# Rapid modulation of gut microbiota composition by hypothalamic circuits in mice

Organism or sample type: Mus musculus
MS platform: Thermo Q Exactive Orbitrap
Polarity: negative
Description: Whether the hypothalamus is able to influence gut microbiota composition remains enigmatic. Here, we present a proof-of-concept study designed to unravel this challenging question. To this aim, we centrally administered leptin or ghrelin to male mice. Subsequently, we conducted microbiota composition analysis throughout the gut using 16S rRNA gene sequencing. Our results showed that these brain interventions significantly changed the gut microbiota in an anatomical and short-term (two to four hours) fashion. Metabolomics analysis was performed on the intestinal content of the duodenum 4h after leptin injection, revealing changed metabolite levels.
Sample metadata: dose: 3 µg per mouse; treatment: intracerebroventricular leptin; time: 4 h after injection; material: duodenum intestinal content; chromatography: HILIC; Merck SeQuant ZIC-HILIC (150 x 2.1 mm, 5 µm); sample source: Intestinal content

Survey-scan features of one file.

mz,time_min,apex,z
173.0467,1.55,1.4e5,-
529.2831,1.55,1.4e5,-
342.2477,1.55,1.1e5,-
279.0914,1.55,9.8e4,-
403.2344,1.55,9.6e4,-
163.0413,1.55,9.4e4,-
125.0369,1.55,5.6e4,-
120.9978,1.61,3.9e5,-
187.0428,1.61,3.8e5,-
188.9505,1.61,3.7e5,-
764.5522,1.61,3.3e5,-
89.0291,1.61,2.5e5,-
353.0337,1.61,1.8e5,-
91.0005,1.61,1.5e5,-
511.3278,1.61,1.2e5,-
383.2078,1.61,1.0e5,-
391.2705,1.61,9.5e4,-
219.0150,1.66,6.9e5,-
260.0230,1.66,5.8e5,-
261.0072,1.66,5.1e5,-
263.0406,1.66,5.0e5,-
401.2186,1.66,4.5e5,-
469.2805,1.66,2.3e5,-
252.0878,1.66,2.1e5,-
471.2421,1.66,2.0e5,-
413.2182,1.66,1.8e5,-
206.0498,1.66,6.1e4,-
426.1956,1.72,8.4e5,1
388.1802,1.72,2.1e5,-
273.0371,1.72,2.1e5,-
309.1013,1.72,1.5e5,-
290.1065,1.72,1.3e5,-
423.2023,1.72,7.4e4,-
127.9405,1.72,4.0e4,-
71.0139,1.77,6.9e5,-
377.1971,1.77,6.6e5,1
159.0310,1.77,4.3e5,-
188.0937,1.77,3.8e5,-
84.0096,1.77,2.3e5,-
397.2236,1.77,1.4e5,-
465.3218,1.77,1.4e5,-
243.9680,1.77,1.4e5,-
189.0778,1.77,1.3e5,-
425.2183,1.77,1.3e5,-
237.0803,1.77,1.2e5,-
346.1332,1.77,9.3e4,-
442.2090,1.77,6.8e4,-
121.0308,1.77,6.6e4,-
374.1396,1.83,2.6e5,-
492.2783,1.83,2.5e5,1
183.0052,1.83,1.4e5,-
113.0006,1.83,1.1e5,-
414.1965,1.83,9.1e4,-
507.2593,1.83,5.3e4,-
346.1696,1.88,8.3e5,-
629.3344,1.88,7.2e5,-
413.1822,1.88,6.2e5,-
267.0274,1.88,5.0e5,-
279.0562,1.88,4.1e5,-
480.2794,1.88,3.8e5,1
389.0915,1.88,3.6e5,-
231.9320,1.88,3.1e5,-
162.8402,1.88,2.9e5,-
527.2671,1.88,2.8e5,-
595.2761,1.88,2.6e5,-
639.4131,1.88,2.4e5,-
374.1646,1.88,2.2e5,-
416.2114,1.88,2.0e5,-
499.2729,1.88,1.9e5,-
417.2136,1.88,1.5e5,-
370.1699,1.88,1.5e5,-
418.2270,1.88,1.2e5,-
253.0177,1.94,4.5e5,-
360.1487,1.94,3.3e5,-
193.0182,1.94,2.9e5,-
91.9908,1.94,2.8e5,-
368.1542,1.94,1.5e5,-
90.9818,1.94,1.1e5,-
180.8798,1.99,6.3e5,-
438.1955,1.99,2.1e5,-
387.1682,1.99,5.8e4,-
227.1042,2.05,7.3e5,-
412.1798,2.05,3.1e5,-
469.2806,2.05,2.2e5,-
888.6797,2.05,1.3e5,-
235.0648,2.05,9.4e4,-
266.0675,2.05,8.6e4,-
617.3344,2.05,4.6e4,-
124.9893,2.10,5.8e5,-
83.0143,2.10,3.5e5,-
157.0152,2.10,2.5e5,-
525.2521,2.10,2.1e5,-
60.2541,2.10,2.1e5,-
291.0355,2.10,2.1e5,-
188.0936,2.10,2.0e5,-
101.0255,2.10,2.0e5,-
478.3170,2.10,1.9e5,-
73.9708,2.10,1.4e5,-
247.0756,2.10,1.3e5,-
368.9370,2.10,1.3e5,-
423.2748,2.10,1.3e5,-
366.9401,2.10,1.3e5,-
515.3046,2.10,9.8e4,-
72.9931,2.10,7.1e4,-
631.3503,2.16,6.5e5,1
289.0862,2.16,6.3e5,-
91.0015,2.16,5.8e5,-
133.0519,2.16,4.5e5,-
367.0874,2.16,3.3e5,-
90.9810,2.16,1.5e5,-
300.9523,2.16,1.3e5,-
327.2333,2.16,5.6e4,-
464.3017,2.21,3.2e5,1
277.0863,2.21,3.1e5,-
841.5065,2.21,2.9e5,-
155.8753,2.21,2.5e5,-
174.0603,2.21,1.6e5,-
157.8732,2.21,1.6e5,-
335.1209,2.21,1.4e5,-
219.0698,2.21,7.5e4,-
89.0478,2.21,4.5e4,-
181.0517,2.27,8.0e5,-
376.1438,2.27,4.6e5,1
549.2691,2.27,2.3e5,-
117.0571,2.27,2.0e5,-
645.3290,2.27,1.9e5,-
491.2284,2.27,1.5e5,-
384.1486,2.27,1.3e5,-
419.2291,2.27,1.3e5,-
442.1908,2.27,1.1e5,-
843.5194,2.27,7.7e4,-
187.0985,2.27,6.7e4,-
112.9826,2.27,6.7e4,-
153.0317,2.27,6.5e4,-
531.2987,2.27,6.5e4,-
395.2083,2.27,6.1e4,-
318.1381,2.27,5.6e4,-
118.0524,2.27,5.3e4,-
137.0003,2.27,5.1e4,-
404.1753,2.27,3.3e4,-
91.0016,2.32,5.1e5,-
229.1196,2.32,4.7e5,-
427.2339,2.32,2.6e5,1
390.1960,2.32,2.5e5,1
202.0729,2.32,2.3e5,-
89.0225,2.32,1.7e5,-
356.1538,2.32,1.5e5,-
229.0541,2.32,1.4e5,-
443.2297,2.32,7.5e4,-
160.8981,2.32,6.9e4,-
885.5519,2.32,6.3e4,-
381.2284,2.37,8.0e5,1
388.1801,2.37,6.8e5,1
387.2025,2.37,6.4e5,1
276.0724,2.37,4.6e5,-
507.2596,2.37,3.2e5,-
117.0093,2.37,2.9e5,-
146.0471,2.37,2.8e5,-
178.0004,2.37,2.5e5,-
242.9469,2.37,2.4e5,-
150.9815,2.37,2.2e5,-
347.1350,2.37,2.1e5,-
497.2398,2.37,2.0e5,-
289.0201,2.37,2.0e5,-
245.1143,2.37,1.8e5,-
374.1284,2.37,1.6e5,-
183.0052,2.37,1.5e5,-
89.0282,2.37,1.5e5,-
244.9437,2.37,1.5e5,-
191.0205,2.37,1.2e5,-
169.0153,2.37,9.7e4,-
162.8951,2.37,7.6e4,-
152.9786,2.37,6.8e4,-
132.8691,2.43,5.6e5,-
197.9762,2.43,5.1e5,-
793.5044,2.43,3.7e5,1
134.8664,2.43,2.8e5,-
540.3356,2.43,2.3e5,1
223.0576,2.43,2.3e5,-
495.2231,2.43,2.2e5,1
334.1176,2.43,2.2e5,-
417.2142,2.43,2.0e5,-
196.0387,2.43,1.2e5,-
287.1246,2.43,9.6e4,-
545.2786,2.43,6.8e4,-
552.2988,2.43,6.5e4,-
174.0780,2.43,6.4e4,-
376.1801,2.43,6.3e4,-
244.9857,2.43,6.2e4,-
391.2705,2.43,5.8e4,-
120.9026,2.43,4.2e4,-
139.0161,2.43,3.6e4,-
334.1330,2.48,3.9e5,1
182.9818,2.48,3.9e5,-
538.3199,2.48,3.8e5,1
178.9666,2.48,2.8e5,-
79.9567,2.48,2.5e5,-
91.0275,2.48,1.6e5,-
403.1546,2.48,1.2e5,-
623.3820,2.48,7.8e4,-
621.3662,2.48,7.4e4,-
163.0161,2.48,6.2e4,-
183.0561,2.48,6.1e4,-
125.0369,2.48,5.9e4,-
406.1581,2.54,6.4e5,-
431.2290,2.54,5.1e5,1
262.0024,2.54,4.4e5,-
182.9980,2.54,2.8e5,-
272.1137,2.54,1.6e5,-
607.3483,2.54,1.1e5,-
445.2084,2.54,8.7e4,-
268.9971,2.54,5.8e4,-
857.5213,2.54,5.1e4,-
149.9894,2.54,4.2e4,-
389.2550,2.54,3.5e4,-
188.0108,2.54,3.4e4,-
312.9288,2.54,3.4e4,-
82.9723,2.59,7.1e5,-
554.3165,2.59,4.8e5,1
133.0155,2.59,4.5e5,-
254.0153,2.59,4.3e5,-
83.0255,2.59,4.1e5,-
145.0518,2.59,3.9e5,-
169.0516,2.59,3.8e5,1
159.0310,2.59,3.8e5,-
130.9312,2.59,3.6e5,-
427.1975,2.59,3.0e5,-
80.9656,2.59,2.6e5,-
237.0442,2.59,2.2e5,-
142.0521,2.59,2.2e5,-
84.0096,2.59,2.2e5,-
492.2424,2.59,1.9e5,1
82.9465,2.59,1.8e5,-
503.2164,2.59,1.7e5,-
139.0049,2.59,1.7e5,-
386.1647,2.59,1.7e5,-
145.0631,2.59,1.5e5,-
441.2136,2.59,1.3e5,-
440.2117,2.59,1.2e5,-
408.1339,2.59,1.1e5,-
579.3903,2.59,1.0e5,-
69.0094,2.59,9.4e4,-
368.1180,2.59,9.4e4,-
136.9927,2.59,8.5e4,-
174.0240,2.59,8.5e4,-
116.9299,2.59,8.2e4,-
128.0189,2.59,7.9e4,-
156.0063,2.59,7.8e4,-
102.0206,2.59,7.4e4,-
63.9926,2.59,7.2e4,-
348.1489,2.59,6.8e4,-
346.1333,2.59,6.6e4,-
137.0256,2.59,6.4e4,-
125.0005,2.59,6.3e4,-
92.9755,2.59,5.8e4,-
110.0261,2.59,4.8e4,-
152.9971,2.59,4.6e4,-
271.1296,2.59,4.5e4,-
515.2682,2.65,7.0e5,1
223.0498,2.65,6.7e5,-
769.5057,2.65,6.4e5,1
190.0189,2.65,5.4e5,-
647.3449,2.65,5.3e5,1
250.0681,2.65,4.9e5,-
168.0677,2.65,4.9e5,-
390.1595,2.65,4.9e5,1
771.5210,2.65,4.4e5,1
352.1223,2.65,4.3e5,-
236.0052,2.65,3.8e5,-
242.9971,2.65,3.6e5,-
245.9842,2.65,3.0e5,-
202.0729,2.65,2.9e5,-
217.0358,2.65,2.8e5,-
144.9930,2.65,2.5e5,-
246.9920,2.65,2.4e5,-
223.0651,2.65,2.4e5,-
499.2727,2.65,2.0e5,-
221.0307,2.65,1.9e5,-
510.2899,2.65,1.7e5,-
301.1404,2.65,1.6e5,-
193.0513,2.65,1.4e5,-
803.5252,2.65,1.3e5,1
609.3664,2.65,1.3e5,1
136.8644,2.65,1.3e5,-
84.9912,2.65,1.2e5,-
509.2753,2.65,1.2e5,-
529.2835,2.65,1.2e5,-
84.9436,2.65,1.2e5,-
727.5293,2.65,1.1e5,-
513.2518,2.65,1.1e5,-
265.1477,2.65,1.1e5,-
72.9933,2.65,8.5e4,-
124.0716,2.65,8.0e4,-
356.1178,2.65,8.0e4,-
688.3034,2.65,7.5e4,-
138.9719,2.65,5.7e4,-
339.2004,2.65,5.6e4,-
126.0321,2.65,5.0e4,-
136.0528,2.65,4.9e4,-
162.0320,2.65,4.7e4,-
135.0213,2.65,4.1e4,-
154.0270,2.65,3.3e4,-
75.0090,2.70,8.1e5,-
182.9829,2.70,4.7e5,-
362.1643,2.70,1.9e5,-
431.1925,2.70,1.5e5,-
496.2359,2.70,1.4e5,-
232.1195,2.70,1.2e5,-
137.0368,2.70,1.1e5,-
188.0571,2.70,1.0e5,-
244.0288,2.70,7.2e4,-
434.2222,2.70,5.6e4,-
134.0505,2.76,5.2e5,-
179.0030,2.76,4.7e5,-
293.0779,2.76,3.9e5,-
308.0987,2.76,2.9e5,-
164.0133,2.76,2.5e5,-
228.9834,2.76,2.3e5,-
419.2291,2.76,1.5e5,-
833.5212,2.76,3.6e4,-
190.0730,2.81,4.2e5,-
261.0071,2.81,2.0e5,-
138.0572,2.81,1.9e5,-
507.2230,2.81,1.4e5,-
699.4989,2.81,1.3e5,-
191.0320,2.81,9.8e4,-
100.9345,2.81,9.4e4,-
166.0101,2.81,6.4e4,-
487.2361,2.81,4.2e4,-
215.1041,2.87,6.0e5,-
321.0949,2.87,4.3e5,-
443.1924,2.87,2.9e5,1
287.0076,2.87,2.7e5,-
160.8431,2.87,2.0e5,-
320.1174,2.87,2.0e5,-
429.1770,2.87,1.6e5,-
135.0325,2.87,1.4e5,-
278.0993,2.87,9.2e4,-
318.1021,2.87,9.0e4,-
335.0234,2.87,8.0e4,-
162.0491,2.87,7.9e4,-
150.9926,2.87,7.5e4,-
329.1911,2.87,4.6e4,-
90.9901,2.87,2.7e4,-
119.0362,2.92,7.0e5,-
336.1488,2.92,3.2e5,-
162.8403,2.92,1.4e5,-
138.0321,2.92,1.0e5,-
332.1176,2.92,8.2e4,-
187.0986,2.92,4.4e4,-
136.0163,2.92,3.7e4,-
136.8929,2.92,3.6e4,-
229.0891,2.92,3.4e4,-
165.0236,2.98,8.4e5,1
231.0989,2.98,5.3e5,-
159.0309,2.98,4.3e5,-
133.9930,2.98,3.4e5,-
197.9906,2.98,3.3e5,-
245.0125,2.98,2.0e5,-
278.1066,2.98,1.5e5,-
90.9815,2.98,1.5e5,-
273.1089,2.98,1.4e5,-
183.0052,2.98,1.2e5,-
401.1822,2.98,6.8e4,-
182.9237,2.98,6.2e4,-
187.0258,2.98,4.4e4,-
502.2913,2.98,3.5e4,-
649.3573,2.98,2.9e4,-
91.0015,3.03,6.0e5,-
162.0571,3.03,5.9e5,-
705.3449,3.03,2.8e5,-
303.0026,3.03,2.3e5,-
647.3450,3.03,2.1e5,-
79.9577,3.03,1.4e5,-
609.1215,3.03,1.2e5,-
441.1767,3.03,1.1e5,-
80.9655,3.03,9.1e4,-
720.3263,3.03,8.7e4,-
327.2336,3.03,4.5e4,-
755.5262,3.03,4.4e4,-
179.0573,3.03,4.1e4,-
194.9895,3.03,3.5e4,-
134.0373,3.03,3.2e4,-
467.3017,3.03,3.0e4,-
318.9321,3.08,7.2e5,-
316.7392,3.08,6.1e5,-
193.0361,3.08,2.5e5,-
318.7374,3.08,2.3e5,-
144.9246,3.08,2.2e5,-
309.9583,3.08,1.7e5,-
479.1920,3.08,1.0e5,-
247.8096,3.14,5.3e4,-
224.8039,3.19,1.6e5,-
226.8017,3.19,1.3e5,-
194.1042,3.19,5.2e4,-
305.0813,3.24,2.6e5,-
91.0274,3.24,1.4e5,-
197.9761,3.24,1.2e5,-
137.9764,3.24,4.7e4,-
163.0160,3.24,3.6e4,-
